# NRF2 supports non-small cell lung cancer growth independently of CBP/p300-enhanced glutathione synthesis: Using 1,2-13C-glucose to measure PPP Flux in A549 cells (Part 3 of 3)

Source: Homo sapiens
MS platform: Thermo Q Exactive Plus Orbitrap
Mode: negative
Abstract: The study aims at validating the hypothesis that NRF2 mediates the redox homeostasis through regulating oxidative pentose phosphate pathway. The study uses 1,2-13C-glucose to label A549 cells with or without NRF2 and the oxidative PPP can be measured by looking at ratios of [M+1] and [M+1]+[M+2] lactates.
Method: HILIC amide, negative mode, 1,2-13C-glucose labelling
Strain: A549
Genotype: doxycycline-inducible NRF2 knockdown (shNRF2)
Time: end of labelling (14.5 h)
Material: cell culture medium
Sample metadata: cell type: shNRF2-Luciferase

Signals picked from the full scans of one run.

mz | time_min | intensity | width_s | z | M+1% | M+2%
264.781 | 2.18 | 8.6e4 | 2 | - | - | -
327.181 | 2.18 | 8.4e4 | 1 | - | - | -
315.067 | 2.18 | 8.3e4 | 10 | - | - | -
118.040 | 2.18 | 7.9e4 | 5 | - | - | -
247.031 | 2.18 | 7.9e4 | 3 | - | - | -
309.101 | 2.18 | 7.8e4 | 3 | - | - | -
346.118 | 2.18 | 7.7e4 | 1 | - | - | -
357.078 | 2.18 | 7.2e4 | 3 | - | - | -
286.772 | 2.18 | 7.1e4 | 3 | - | - | -
310.036 | 2.18 | 8.3e5 | 2 | 1 | 17 | -
190.036 | 2.18 | 7.2e5 | 3 | 1 | 13 | -
248.846 | 2.18 | 4.8e5 | 6 | - | - | -
178.050 | 2.18 | 4.3e5 | 4 | - | - | -
181.061 | 2.18 | 3.5e5 | 2 | - | - | -
258.046 | 2.18 | 2.7e5 | 9 | - | - | -
243.027 | 2.18 | 2.2e5 | 9 | - | - | -
116.933 | 2.18 | 2.0e5 | 2 | - | - | -
170.832 | 2.18 | 1.9e5 | 3 | - | - | -
357.239 | 2.18 | 1.9e5 | 2 | - | - | -
273.057 | 2.18 | 1.7e5 | 3 | - | - | -
186.924 | 2.18 | 1.5e5 | 2 | - | - | -
144.040 | 2.18 | 1.4e5 | 2 | - | - | -
259.050 | 2.18 | 1.3e5 | 3 | - | - | -
201.036 | 2.18 | 1.2e5 | 3 | - | - | -
329.153 | 2.18 | 1.2e5 | 2 | - | - | -
172.829 | 2.18 | 1.2e5 | 3 | - | - | -
316.890 | 2.18 | 1.2e5 | 3 | - | - | -
242.103 | 2.18 | 1.1e5 | 1 | - | - | -
329.064 | 2.18 | 1.0e5 | 3 | - | - | -
186.113 | 2.18 | 1.0e5 | 2 | - | - | -
127.947 | 2.18 | 8.6e4 | 3 | - | - | -
227.092 | 2.18 | 8.5e4 | 3 | - | - | -
255.087 | 2.18 | 8.5e4 | 2 | - | - | -
362.980 | 2.18 | 8.4e4 | 4 | - | - | -
186.077 | 2.18 | 8.1e4 | 3 | - | - | -
216.027 | 2.18 | 7.9e4 | 4 | - | - | -
199.000 | 2.18 | 7.7e4 | 2 | - | - | -
201.076 | 2.18 | 7.5e4 | 2 | - | - | -
265.148 | 2.18 | 7.5e4 | 8 | - | - | -
210.842 | 2.18 | 7.1e4 | 3 | - | - | -
119.946 | 2.18 | 7.5e5 | 8 | - | - | -
195.905 | 2.18 | 6.7e5 | 4 | - | - | -
134.046 | 2.18 | 5.1e5 | 3 | - | - | -
121.943 | 2.18 | 2.8e5 | 5 | - | - | -
245.034 | 2.18 | 2.6e5 | 2 | - | - | -
192.911 | 2.18 | 2.4e5 | 3 | - | - | -
119.975 | 2.18 | 2.0e5 | 4 | - | - | -
230.035 | 2.18 | 1.9e5 | 3 | - | - | -
187.046 | 2.18 | 1.5e5 | 3 | - | - | -
273.038 | 2.18 | 1.3e5 | 3 | - | - | -
128.034 | 2.18 | 9.4e4 | 6 | - | - | -
309.171 | 2.18 | 9.2e4 | 4 | - | - | -
98.060 | 2.18 | 7.5e4 | 4 | - | - | -
208.072 | 2.18 | 7.4e4 | 2 | - | - | -
213.879 | 2.19 | 1.4e5 | 3 | - | - | -
121.051 | 2.19 | 9.5e4 | 12 | - | - | -
196.903 | 2.19 | 1.5e5 | 3 | - | - | -
129.018 | 2.19 | 1.4e5 | 6 | - | - | -
257.819 | 2.19 | 1.1e5 | 2 | - | - | -
127.896 | 2.19 | 1.0e5 | 12 | - | - | -
73.028 | 2.20 | 6.3e5 | 30 | - | - | -
191.049 | 2.20 | 1.3e5 | 2 | - | - | -
255.822 | 2.20 | 1.0e5 | 2 | - | - | -
198.907 | 2.20 | 7.7e4 | 3 | - | - | -
128.045 | 2.20 | 7.3e4 | 3 | - | - | -
225.926 | 2.20 | 1.4e5 | 2 | - | - | -
243.160 | 2.20 | 1.4e5 | 7 | - | - | -
236.953 | 2.21 | 4.6e5 | 5 | - | - | -
118.926 | 2.21 | 1.5e5 | 13 | - | - | -
339.200 | 2.21 | 7.9e4 | 5 | - | - | -
116.971 | 2.21 | 1.4e5 | 7 | - | - | -
130.991 | 2.21 | 1.5e6 | 2 | - | - | -
119.016 | 2.21 | 9.9e5 | 3 | - | - | -
127.000 | 2.21 | 8.6e5 | 3 | - | - | -
161.913 | 2.21 | 1.5e5 | 5 | - | - | -
248.998 | 2.21 | 8.3e4 | 6 | - | - | -
249.100 | 2.22 | 4.5e5 | 8 | - | - | -
125.899 | 2.22 | 1.3e5 | 6 | - | - | -
266.078 | 2.22 | 7.6e4 | 6 | - | - | -
248.842 | 2.22 | 2.5e5 | 2 | - | - | -
169.877 | 2.22 | 2.4e5 | 4 | - | - | -
117.927 | 2.23 | 4.8e5 | 10 | - | - | -
130.991 | 2.24 | 1.4e6 | 5 | - | - | -
135.970 | 2.24 | 9.2e5 | 4 | - | - | -
208.072 | 2.24 | 8.5e4 | 3 | - | - | -
61.972 | 2.24 | 1.1e5 | 3 | - | - | -
194.855 | 2.24 | 9.5e4 | 4 | - | - | -
248.948 | 2.24 | 7.2e4 | 2 | - | - | -
127.000 | 2.25 | 8.9e5 | 5 | - | - | -
196.852 | 2.25 | 8.0e4 | 3 | - | - | -
337.906 | 2.25 | 5.0e5 | 44 | - | - | -
339.904 | 2.25 | 2.1e5 | 39 | - | - | -
346.260 | 2.25 | 9.7e4 | 19 | - | - | -
62.003 | 2.26 | 1.2e5 | 4 | - | - | -
134.894 | 2.26 | 7.8e5 | 1 | - | - | -
60.031 | 2.26 | 1.4e5 | 4 | - | - | -
60.019 | 2.26 | 2.3e5 | 3 | - | - | -
248.998 | 2.26 | 8.3e4 | 5 | - | - | -
119.016 | 2.27 | 8.9e5 | 1 | - | - | -
82.040 | 2.27 | 1.1e5 | 19 | - | - | -
140.985 | 2.27 | 2.9e5 | 18 | - | - | -
223.019 | 2.27 | 1.1e5 | 14 | - | - | -
297.244 | 2.27 | 7.6e4 | 3 | - | - | -
351.221 | 2.28 | 9.2e4 | 9 | - | - | -
383.881 | 2.29 | 1.8e5 | 19 | - | - | -
119.016 | 2.30 | 9.1e5 | 5 | - | - | -
61.971 | 2.30 | 1.2e5 | 4 | - | - | -
248.846 | 2.30 | 4.3e5 | 5 | - | - | -
381.882 | 2.30 | 1.9e5 | 21 | - | - | -
390.847 | 2.30 | 7.9e4 | 9 | - | - | -
125.899 | 2.31 | 1.1e5 | 2 | - | - | -
130.991 | 2.31 | 1.2e6 | 2 | - | - | -
134.894 | 2.31 | 9.8e5 | 6 | - | - | -
120.056 | 2.31 | 7.7e4 | 16 | - | - | -
137.009 | 2.32 | 7.7e4 | 7 | - | - | -
145.086 | 2.32 | 7.3e4 | 10 | - | - | -
144.066 | 2.33 | 9.1e4 | 6 | - | - | -
125.899 | 2.33 | 8.9e4 | 3 | - | - | -
294.982 | 2.33 | 8.7e4 | 5 | - | - | -
105.045 | 2.33 | 7.1e4 | 4 | - | - | -
135.970 | 2.33 | 9.3e5 | 4 | - | - | -
127.000 | 2.33 | 9.2e5 | 3 | - | - | -
99.027 | 2.33 | 8.3e4 | 15 | - | - | -
128.045 | 2.33 | 7.3e4 | 12 | - | - | -
249.099 | 2.34 | 4.2e5 | 7 | - | - | -
306.058 | 2.34 | 7.6e4 | 4 | - | - | -
119.034 | 2.37 | 1.6e6 | 21 | - | - | -
251.059 | 2.37 | 8.1e4 | 14 | - | - | -
248.846 | 2.37 | 4.0e5 | 7 | - | - | -
112.050 | 2.38 | 5.5e5 | 5 | - | - | -
216.981 | 2.38 | 2.6e5 | 4 | - | - | -
115.039 | 2.39 | 5.0e5 | 6 | 1 | 7 | -
125.899 | 2.39 | 1.1e5 | 3 | - | - | -
127.000 | 2.39 | 9.2e5 | 3 | - | - | -
392.846 | 2.39 | 8.0e4 | 12 | - | - | -
249.109 | 2.40 | 9.7e4 | 3 | - | - | -
136.862 | 2.40 | 9.0e4 | 4 | - | - | -
119.034 | 2.41 | 1.6e6 | 1 | - | - | -
143.063 | 2.41 | 1.2e5 | 3 | - | - | -
198.088 | 2.41 | 7.7e4 | 5 | - | - | -
134.894 | 2.42 | 1.2e6 | 3 | - | - | -
130.991 | 2.42 | 1.0e6 | 3 | - | - | -
222.090 | 2.42 | 2.1e5 | 3 | - | - | -
119.016 | 2.42 | 9.8e5 | 5 | - | - | -
268.116 | 2.42 | 7.3e4 | 2 | - | - | -
135.970 | 2.43 | 9.0e5 | 5 | 1 | 3 | -
101.023 | 2.43 | 8.1e5 | 2 | - | - | -
116.971 | 2.43 | 1.2e5 | 1 | - | - | -
240.036 | 2.43 | 9.7e4 | 14 | - | - | -
253.075 | 2.43 | 9.1e4 | 19 | - | - | -
116.933 | 2.44 | 2.5e5 | 21 | - | - | -
122.035 | 2.44 | 9.8e4 | 25 | - | - | -
130.991 | 2.45 | 1.2e6 | 1 | - | - | -
125.899 | 2.45 | 1.0e5 | 3 | - | - | -
119.016 | 2.45 | 9.8e5 | 2 | - | - | -
71.013 | 2.45 | 1.2e5 | 17 | - | - | -
130.991 | 2.46 | 1.1e6 | 7 | - | - | -
249.100 | 2.46 | 3.6e5 | 7 | - | - | -
125.899 | 2.48 | 9.1e4 | 2 | - | - | -
127.000 | 2.48 | 9.7e5 | 8 | - | - | -
119.016 | 2.48 | 1.1e6 | 5 | - | - | -
101.023 | 2.49 | 1.6e6 | 6 | 1 | 6 | -
173.045 | 2.49 | 9.2e4 | 5 | - | - | -
155.107 | 2.49 | 7.9e4 | 5 | - | - | -
116.971 | 2.49 | 1.2e5 | 6 | - | - | -
248.850 | 2.50 | 2.2e5 | 2 | - | - | -
135.970 | 2.51 | 7.8e5 | 5 | - | - | -
169.833 | 2.51 | 7.8e5 | 1 | - | - | -
167.836 | 2.51 | 7.2e5 | 1 | - | - | -
136.891 | 2.51 | 6.6e5 | 1 | - | - | -
171.831 | 2.51 | 4.4e5 | 1 | - | - | -
130.956 | 2.51 | 3.1e5 | 2 | - | - | -
187.060 | 2.51 | 2.9e5 | 3 | - | - | -
135.894 | 2.51 | 2.9e5 | 1 | - | - | -
286.912 | 2.51 | 2.8e5 | 71 | - | - | -
209.948 | 2.51 | 2.4e5 | 1 | - | - | -
175.000 | 2.51 | 2.0e5 | 2 | - | - | -
226.083 | 2.51 | 1.9e5 | 3 | - | - | -
305.010 | 2.51 | 1.8e5 | 2 | - | - | -
178.843 | 2.51 | 1.8e5 | 1 | - | - | -
121.943 | 2.51 | 1.7e5 | 23 | - | - | -
94.924 | 2.51 | 1.7e5 | 2 | - | - | -
125.899 | 2.51 | 1.4e5 | 2 | - | - | -
180.839 | 2.51 | 1.4e5 | 1 | - | - | -
178.839 | 2.51 | 1.2e5 | 2 | - | - | -
241.030 | 2.51 | 8.6e4 | 2 | - | - | -
220.970 | 2.51 | 8.2e4 | 5 | - | - | -
209.948 | 2.53 | 1.2e5 | 1 | - | - | -
146.907 | 2.54 | 1.9e5 | 3 | - | - | -
125.899 | 2.54 | 1.0e5 | 2 | - | - | -
103.039 | 2.54 | 9.6e4 | 8 | - | - | -
200.998 | 2.54 | 7.3e4 | 3 | - | - | -
101.023 | 2.54 | 1.2e6 | 5 | - | - | -
248.847 | 2.54 | 3.3e5 | 7 | - | - | -
119.016 | 2.55 | 1.0e6 | 3 | - | - | -
130.991 | 2.55 | 9.1e5 | 2 | - | - | -
288.909 | 2.55 | 1.4e5 | 10 | - | - | -
125.899 | 2.56 | 8.5e4 | 2 | - | - | -
248.998 | 2.56 | 7.6e4 | 5 | - | - | -
249.100 | 2.57 | 3.1e5 | 7 | - | - | -
88.003 | 2.58 | 8.4e4 | 1 | - | - | -
157.036 | 2.58 | 9.9e5 | 4 | - | - | -
135.970 | 2.58 | 7.1e5 | 2 | - | - | -
220.032 | 2.58 | 1.2e5 | 3 | - | - | -
97.003 | 2.58 | 7.4e4 | 5 | - | - | -
112.998 | 2.58 | 7.3e4 | 4 | - | - | -
357.062 | 2.59 | 2.4e5 | 3 | 1 | 19 | -
116.933 | 2.59 | 2.2e5 | 8 | - | - | -
60.001 | 2.59 | 1.5e5 | 3 | - | - | -
125.899 | 2.59 | 1.1e5 | 4 | - | - | -
114.030 | 2.59 | 1.1e5 | 3 | - | - | -
215.023 | 2.60 | 6.8e5 | 4 | 1 | 5 | 33
134.894 | 2.60 | 3.9e5 | 7 | - | - | -
126.904 | 2.60 | 1.8e5 | 69 | - | - | -
242.043 | 2.60 | 4.9e5 | 8 | - | - | -
131.025 | 2.60 | 1.2e5 | 4 | - | - | -
173.045 | 2.60 | 9.8e4 | 4 | - | - | -
142.040 | 2.60 | 7.9e4 | 6 | - | - | -
239.068 | 2.60 | 7.9e4 | 5 | - | - | -
179.046 | 2.61 | 1.2e5 | 5 | - | - | -
229.144 | 2.61 | 8.0e4 | 3 | - | - | -
141.091 | 2.61 | 7.1e4 | 20 | - | - | -
140.985 | 2.62 | 3.2e5 | 15 | - | - | -
181.071 | 2.62 | 1.9e5 | 4 | - | - | -
61.032 | 2.62 | 7.2e4 | 4 | - | - | -
125.899 | 2.63 | 1.2e5 | 4 | - | - | -
121.049 | 2.63 | 8.0e4 | 4 | - | - | -
131.070 | 2.64 | 1.5e5 | 5 | - | - | -
130.991 | 2.64 | 8.8e5 | 10 | - | - | -
101.023 | 2.64 | 5.9e5 | 18 | - | - | -
133.049 | 2.64 | 1.4e5 | 3 | - | - | -
136.060 | 2.65 | 5.1e5 | 3 | - | - | -
116.971 | 2.65 | 1.4e5 | 12 | - | - | -
248.846 | 2.65 | 3.0e5 | 5 | - | - | -
300.182 | 2.65 | 2.6e5 | 3 | 1 | 25 | -
61.001 | 2.65 | 7.1e4 | 11 | - | - | -
146.907 | 2.66 | 1.7e5 | 4 | - | - | -
125.899 | 2.68 | 1.1e5 | 2 | - | - | -
216.070 | 2.68 | 1.0e5 | 8 | - | - | -
143.990 | 2.68 | 1.0e5 | 23 | - | - | -
61.019 | 2.69 | 1.8e5 | 3 | - | - | -
95.951 | 2.69 | 1.7e5 | 17 | - | - | -
248.952 | 2.69 | 7.4e4 | 16 | - | - | -
215.067 | 2.70 | 7.9e5 | 8 | - | - | -
60.031 | 2.70 | 1.6e5 | 4 | - | - | -
249.100 | 2.70 | 3.0e5 | 4 | - | - | -
298.070 | 2.70 | 2.5e5 | 6 | - | - | -
325.089 | 2.71 | 6.4e5 | 6 | 1 | 13 | -
151.025 | 2.71 | 7.6e5 | 3 | - | - | -
103.039 | 2.71 | 3.1e5 | 3 | - | - | -
171.077 | 2.71 | 1.3e5 | 8 | - | - | -
214.021 | 2.72 | 1.3e5 | 4 | - | - | -
300.067 | 2.72 | 1.1e5 | 5 | - | - | -
248.994 | 2.72 | 8.0e4 | 12 | - | - | -
248.846 | 2.73 | 2.9e5 | 4 | - | - | -
134.894 | 2.74 | 3.3e5 | 29 | - | - | -
119.016 | 2.74 | 1.1e6 | 1 | - | - | -
116.933 | 2.74 | 2.2e5 | 5 | - | - | -
125.899 | 2.74 | 1.4e5 | 5 | - | - | -
189.040 | 2.74 | 1.1e5 | 2 | - | - | -
374.992 | 2.74 | 7.3e4 | 3 | - | - | -
172.097 | 2.75 | 2.1e5 | 3 | - | - | -
160.934 | 2.75 | 1.4e5 | 21 | - | - | -
249.100 | 2.76 | 2.8e5 | 12 | - | - | -
298.060 | 2.76 | 7.9e4 | 27 | - | - | -
248.842 | 2.78 | 1.6e5 | 2 | - | - | -
119.016 | 2.78 | 1.1e6 | 4 | - | - | -
135.970 | 2.78 | 6.7e5 | 2 | - | - | -
112.984 | 2.78 | 5.8e5 | 77 | - | - | -
100.932 | 2.78 | 3.8e5 | 3 | - | - | -
140.985 | 2.79 | 5.8e5 | 4 | - | - | -
225.113 | 2.79 | 3.3e5 | 5 | 1 | 14 | -
188.971 | 2.79 | 3.2e5 | 3 | - | - | -
142.974 | 2.79 | 1.5e5 | 10 | - | - | -
165.021 | 2.79 | 1.2e5 | 29 | - | - | -
144.922 | 2.79 | 1.1e5 | 3 | - | - | -
203.990 | 2.79 | 8.8e4 | 7 | - | - | -
91.002 | 2.79 | 1.2e5 | 3 | - | - | -
116.933 | 2.79 | 2.1e5 | 2 | - | - | -
105.018 | 2.79 | 1.4e5 | 4 | - | - | -
95.975 | 2.79 | 1.1e5 | 2 | - | - | -
103.039 | 2.80 | 3.2e5 | 3 | - | - | -
116.971 | 2.80 | 1.3e5 | 10 | - | - | -
89.023 | 2.81 | 1.2e6 | 1 | - | - | -
134.063 | 2.82 | 1.7e5 | 2 | - | - | -
61.019 | 2.82 | 1.5e5 | 2 | - | - | -
135.970 | 2.83 | 7.1e5 | 3 | - | - | -
133.060 | 2.83 | 9.9e5 | 1 | - | - | -
88.039 | 2.83 | 2.3e5 | 3 | - | - | -
217.070 | 2.83 | 1.1e5 | 3 | - | - | -
169.122 | 2.83 | 9.5e4 | 2 | - | - | -
132.057 | 2.84 | 1.2e6 | 2 | - | - | -
91.049 | 2.84 | 7.9e5 | 3 | - | - | -
134.063 | 2.84 | 7.5e5 | 2 | - | - | -
130.050 | 2.84 | 3.2e5 | 2 | - | - | -
220.045 | 2.84 | 1.5e5 | 2 | - | - | -
309.033 | 2.84 | 9.4e4 | 2 | - | - | -
90.046 | 2.84 | 1.3e5 | 2 | - | - | -
116.034 | 2.84 | 1.1e5 | 2 | - | - | -
60.019 | 2.85 | 2.1e5 | 1 | - | - | -
119.016 | 2.85 | 1.2e6 | 4 | - | - | -
130.991 | 2.85 | 6.9e5 | 6 | - | - | -
125.899 | 2.85 | 1.2e5 | 6 | - | - | -
126.018 | 2.86 | 9.1e4 | 8 | - | - | -
119.016 | 2.87 | 1.2e6 | 1 | - | - | -
176.008 | 2.88 | 7.9e4 | 9 | - | - | -
119.016 | 2.89 | 1.2e6 | 2 | - | - | -
129.029 | 2.89 | 2.1e5 | 12 | - | - | -
95.980 | 2.90 | 8.7e4 | 3 | - | - | -
116.971 | 2.91 | 9.7e4 | 3 | - | - | -
249.020 | 2.91 | 8.3e4 | 3 | - | - | -
248.994 | 2.91 | 7.2e4 | 9 | - | - | -
119.016 | 2.92 | 1.2e6 | 2 | - | - | -
144.029 | 2.92 | 2.4e5 | 14 | - | - | -
60.019 | 2.92 | 2.2e5 | 2 | - | - | -
146.969 | 2.92 | 7.8e4 | 3 | - | - | -
115.075 | 2.92 | 2.5e5 | 33 | - | - | -
116.024 | 2.92 | 2.0e5 | 67 | - | - | -
174.001 | 2.92 | 1.9e5 | 12 | - | - | -
201.037 | 2.92 | 1.6e5 | 10 | - | - | -
215.128 | 2.93 | 1.0e5 | 3 | - | - | -
189.048 | 2.93 | 8.8e4 | 7 | - | - | -
128.009 | 2.93 | 8.8e4 | 14 | - | - | -
146.982 | 2.93 | 8.2e4 | 8 | - | - | -
173.033 | 2.93 | 1.8e5 | 15 | - | - | -
162.939 | 2.93 | 7.4e4 | 17 | - | - | -
60.001 | 2.94 | 1.6e5 | 7 | - | - | -
187.041 | 2.94 | 9.4e4 | 10 | - | - | -
90.026 | 2.94 | 9.5e5 | 10 | - | - | -
218.103 | 2.94 | 4.8e5 | 3 | 1 | 10 | -
92.033 | 2.94 | 2.2e5 | 6 | - | - | -
203.044 | 2.94 | 1.5e5 | 10 | - | - | -
281.099 | 2.95 | 2.2e5 | 2 | - | - | -
125.899 | 2.95 | 1.3e5 | 6 | - | - | -
93.034 | 2.95 | 7.6e4 | 8 | - | - | -
249.097 | 2.95 | 2.2e5 | 3 | - | - | -
99.007 | 2.95 | 1.2e5 | 14 | - | - | -
171.027 | 2.96 | 3.3e5 | 17 | 1 | 11 | -
183.015 | 2.96 | 2.8e5 | 2 | - | - | -
117.927 | 2.96 | 6.4e5 | 34 | - | - | -
145.050 | 2.97 | 1.9e5 | 5 | - | - | -
317.124 | 2.97 | 9.4e4 | 2 | - | - | -
200.023 | 2.97 | 9.2e4 | 5 | - | - | -
331.032 | 2.97 | 7.3e4 | 1 | - | - | -
289.102 | 2.97 | 7.7e5 | 2 | 1 | 14 | -
248.846 | 2.97 | 2.6e5 | 6 | - | - | -
92.033 | 2.97 | 2.0e5 | 6 | - | - | -
129.018 | 2.97 | 8.7e4 | 12 | - | - | -
173.953 | 2.97 | 8.3e4 | 12 | - | - | -
333.091 | 2.97 | 2.7e5 | 2 | 1 | 22 | -
171.946 | 2.97 | 1.8e5 | 15 | - | - | -
119.016 | 2.98 | 1.3e6 | 3 | - | - | -
307.112 | 2.99 | 4.3e5 | 3 | - | - | -
308.116 | 3.00 | 7.9e4 | 4 | - | - | -
185.081 | 3.00 | 7.2e4 | 9 | - | - | -
119.016 | 3.02 | 1.2e6 | 3 | - | - | -
130.991 | 3.02 | 5.9e5 | 19 | - | - | -
117.927 | 3.02 | 6.5e5 | 4 | - | - | -
328.071 | 3.02 | 1.2e5 | 52 | - | - | -
135.970 | 3.03 | 6.6e5 | 16 | - | - | -
262.989 | 3.03 | 1.1e5 | 17 | - | - | -
159.058 | 3.04 | 4.8e5 | 2 | - | - | -
157.051 | 3.04 | 2.8e5 | 2 | - | - | -
249.100 | 3.04 | 2.6e5 | 7 | - | - | -
156.048 | 3.04 | 1.6e5 | 2 | - | - | -
247.013 | 3.04 | 1.4e5 | 17 | - | - | -
158.055 | 3.04 | 1.1e5 | 2 | - | - | -
202.996 | 3.04 | 9.1e4 | 3 | - | - | -
154.041 | 3.04 | 7.7e4 | 2 | - | - | -
125.899 | 3.04 | 1.8e5 | 6 | - | - | -
255.196 | 3.04 | 8.7e4 | 10 | - | - | -
119.016 | 3.04 | 1.2e6 | 2 | - | - | -
110.035 | 3.04 | 2.0e5 | 23 | - | - | -
224.027 | 3.05 | 1.0e5 | 5 | - | - | -
144.066 | 3.06 | 1.3e5 | 3 | - | - | -
160.934 | 3.06 | 1.5e5 | 24 | - | - | -
116.971 | 3.06 | 9.3e4 | 7 | - | - | -
125.899 | 3.07 | 1.6e5 | 4 | - | - | -
248.846 | 3.07 | 2.3e5 | 3 | - | - | -
121.040 | 3.07 | 1.8e5 | 3 | - | - | -
190.883 | 3.08 | 1.2e5 | 13 | - | - | -
129.018 | 3.08 | 7.8e4 | 5 | - | - | -
121.040 | 3.09 | 2.7e5 | 5 | - | - | -
249.103 | 3.09 | 1.9e5 | 3 | - | - | -
116.971 | 3.09 | 8.9e4 | 2 | - | - | -
99.019 | 3.09 | 8.6e4 | 9 | - | - | -
117.927 | 3.09 | 7.6e5 | 5 | - | - | -
137.035 | 3.10 | 2.5e5 | 3 | - | - | -
119.016 | 3.10 | 1.3e6 | 3 | - | - | -
243.062 | 3.10 | 1.7e5 | 3 | - | - | -
341.084 | 3.10 | 1.1e5 | 5 | - | - | -
350.860 | 3.10 | 7.4e4 | 7 | - | - | -
88.003 | 3.11 | 1.9e5 | 3 | - | - | -
102.018 | 3.11 | 9.8e4 | 3 | - | - | -
201.113 | 3.12 | 1.3e5 | 3 | - | - | -
151.060 | 3.13 | 1.2e5 | 3 | - | - | -
116.971 | 3.13 | 8.3e4 | 3 | - | - | -
249.099 | 3.13 | 2.4e5 | 4 | - | - | -
62.003 | 3.13 | 2.1e5 | 5 | - | - | -
248.851 | 3.13 | 9.2e4 | 2 | - | - | -
